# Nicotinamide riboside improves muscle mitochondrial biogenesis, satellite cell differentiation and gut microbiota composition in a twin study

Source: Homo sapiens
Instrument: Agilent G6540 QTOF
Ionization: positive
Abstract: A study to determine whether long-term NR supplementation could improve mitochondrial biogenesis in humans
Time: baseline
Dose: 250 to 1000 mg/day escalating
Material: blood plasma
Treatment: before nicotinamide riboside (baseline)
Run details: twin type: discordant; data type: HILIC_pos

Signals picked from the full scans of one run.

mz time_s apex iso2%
149.022 731 6.4e2 -
208.171 731 5.9e2 -
167.118 731 4.0e2 -
182.135 731 3.9e2 -
334.309 732 7.3e2 -
300.201 732 5.9e2 -
183.147 732 5.3e2 -
216.195 732 4.7e2 -
335.278 732 4.0e2 -
298.046 732 3.9e2 -
256.174 733 5.9e2 -
428.379 733 4.8e2 -
254.151 733 4.5e2 -
196.144 733 4.5e2 -
150.076 733 4.4e2 -
178.159 733 1.2e3 -
378.327 733 9.4e2 -
171.150 733 6.1e2 -
462.321 733 5.9e2 -
629.503 733 4.9e2 -
344.229 733 4.2e2 -
394.164 734 5.6e2 -
229.119 734 5.6e2 -
746.562 734 5.1e2 -
290.287 734 4.6e2 -
173.129 734 4.1e2 -
131.081 734 4.1e2 -
400.302 734 3.8e2 -
255.205 734 5.6e2 -
440.376 734 5.3e2 -
297.241 734 5.3e2 -
349.293 734 4.9e2 -
152.118 734 4.5e2 -
198.159 735 7.8e2 -
251.184 735 6.7e2 -
183.101 736 4.8e2 -
144.137 736 4.0e2 -
251.151 736 6.4e2 -
223.989 736 5.9e2 -
294.252 736 5.3e2 -
166.122 736 4.4e2 -
209.163 737 5.5e2 -
152.101 737 5.2e2 -
306.281 737 3.8e2 -
300.225 738 5.0e2 -
174.128 738 4.2e2 -
119.089 738 4.1e2 -
257.221 739 9.7e2 -
228.158 739 4.3e2 -
223.217 739 6.9e2 -
364.307 740 5.3e2 -
484.398 740 4.9e2 -
313.328 741 6.9e2 -
138.103 741 6.0e2 -
311.186 741 4.6e2 -
341.131 741 4.3e2 -
437.373 741 4.0e2 -
394.164 741 5.3e2 -
298.045 741 4.5e2 -
256.228 741 3.8e2 -
202.180 742 4.5e2 -
272.228 742 4.3e2 -
288.252 742 4.0e2 -
312.157 742 6.5e2 -
209.164 742 5.6e2 -
383.401 742 4.0e2 -
128.108 743 3.9e2 -
440.382 744 7.2e2 -
466.373 744 6.0e2 -
283.177 744 5.8e2 -
169.133 744 5.0e2 -
253.142 744 5.0e2 -
100.111 744 4.2e2 -
172.097 744 5.1e2 -
211.175 744 4.2e2 -
111.055 745 6.1e2 -
294.254 745 5.6e2 -
125.070 745 5.6e2 -
325.202 745 5.4e2 -
121.088 745 4.5e2 -
133.103 745 3.9e2 -
172.169 745 6.4e2 -
216.196 745 6.0e2 -
211.140 745 5.1e2 -
334.311 745 4.1e2 -
604.383 746 1.6e3 -
352.319 746 4.9e2 -
228.156 747 4.3e2 -
262.253 748 9.7e2 -
